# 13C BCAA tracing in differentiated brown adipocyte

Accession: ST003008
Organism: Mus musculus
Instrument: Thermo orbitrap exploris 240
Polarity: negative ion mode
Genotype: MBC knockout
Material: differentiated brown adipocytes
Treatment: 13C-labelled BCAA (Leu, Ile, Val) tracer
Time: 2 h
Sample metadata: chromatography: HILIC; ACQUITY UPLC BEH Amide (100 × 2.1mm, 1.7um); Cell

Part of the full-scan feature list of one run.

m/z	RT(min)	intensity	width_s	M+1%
249.9106	1.04	1.0e5	12	-
127.0038	1.04	9.0e4	15	-
329.9885	1.04	7.1e4	8	-
129.0194	1.05	8.6e5	6	-
394.9228	1.05	1.1e5	16	-
291.9778	1.05	9.4e4	11	-
416.9050	1.05	7.9e4	6	-
190.9575	1.07	4.4e5	4	-
262.8842	1.07	2.5e5	18	-
274.9327	1.07	1.9e5	14	-
618.8248	1.07	1.3e5	14	-
194.0570	1.07	1.2e5	10	-
630.8051	1.07	1.2e5	17	-
422.8575	1.07	1.1e5	15	-
95.0251	1.07	1.0e5	19	-
354.0520	1.07	9.2e4	19	-
180.0665	1.07	9.2e4	11	-
347.8609	1.07	8.6e4	10	-
202.0702	1.08	7.1e5	10	-
321.9895	1.08	1.9e5	5	-
201.0071	1.08	1.2e5	24	-
323.9866	1.08	1.1e5	4	-
501.8443	1.08	8.1e4	9	-
418.8633	1.09	7.2e5	15	-
224.9096	1.09	2.9e5	7	-
222.9126	1.09	2.5e5	8	-
288.9337	1.09	1.8e5	20	-
278.0568	1.09	1.7e5	4	-
251.1138	1.09	1.6e5	4	-
215.0380	1.09	1.5e5	12	-
226.9068	1.09	1.4e5	4	-
154.0371	1.09	1.3e5	23	-
425.9291	1.09	1.3e5	7	-
202.9771	1.09	1.2e5	28	-
201.9063	1.09	1.2e5	37	-
344.9754	1.09	1.2e5	4	-
423.9319	1.09	1.1e5	6	-
94.9251	1.09	1.1e5	10	-
336.9893	1.09	1.0e5	15	-
296.0001	1.09	9.9e4	9	-
119.9939	1.09	7.5e4	16	-
482.8953	1.09	6.9e4	7	-
203.0859	1.11	7.0e5	26	-
203.0866	1.11	6.0e5	30	-
202.0689	1.11	5.5e5	10	-
326.9867	1.11	5.4e5	18	-
188.9427	1.11	5.0e5	9	-
289.9031	1.11	4.7e5	17	-
188.9622	1.11	3.1e5	12	-
216.9849	1.11	2.9e5	5	-
190.9395	1.11	2.8e5	9	-
193.1080	1.11	2.8e5	8	-
487.8672	1.11	2.3e5	18	-
271.9582	1.11	2.1e5	54	-
331.8881	1.11	1.6e5	11	-
178.9230	1.11	1.6e5	5	-
333.8853	1.11	1.5e5	11	-
149.0246	1.11	1.2e5	23	-
268.0958	1.11	1.2e5	4	-
503.8415	1.11	1.0e5	16	-
239.0232	1.11	9.7e4	13	-
309.9530	1.11	8.8e4	15	-
201.0176	1.11	8.4e4	10	-
458.8511	1.11	7.9e4	30	-
296.9689	1.11	7.4e4	4	-
416.8662	1.12	6.2e5	14	-
353.0485	1.12	4.7e5	10	-
420.8604	1.12	4.4e5	14	14
119.9470	1.12	4.1e5	6	-
328.9837	1.12	3.7e5	28	-
202.0903	1.12	3.2e5	15	-
233.9730	1.12	1.5e5	5	-
190.9349	1.12	1.3e5	10	-
462.8452	1.12	1.2e5	25	-
360.9034	1.12	1.0e5	16	-
180.9203	1.12	8.8e4	6	-
305.9947	1.12	7.6e4	8	-
88.0040	1.14	5.1e5	16	-
406.8834	1.14	5.0e5	16	26
250.9043	1.14	3.8e5	27	-
614.8304	1.14	3.4e5	12	22
264.8814	1.14	2.8e5	14	-
143.1078	1.14	2.4e5	8	-
190.9650	1.14	1.7e5	11	-
273.9552	1.14	1.6e5	51	-
612.8336	1.14	1.6e5	12	-
201.0708	1.14	1.5e5	21	-
419.8665	1.14	1.4e5	15	-
460.8480	1.14	1.4e5	16	-
133.0507	1.14	1.2e5	6	-
489.8642	1.14	1.2e5	18	-
358.9065	1.14	1.2e5	25	-
190.9697	1.14	9.1e4	7	-
336.9129	1.14	8.2e4	10	-
114.9342	1.14	6.2e4	22	-
384.9013	1.15	4.4e5	11	23
175.0612	1.15	1.9e5	10	-
112.0041	1.15	1.8e5	30	-
213.0347	1.15	1.8e5	7	-
369.0141	1.15	1.7e5	7	-
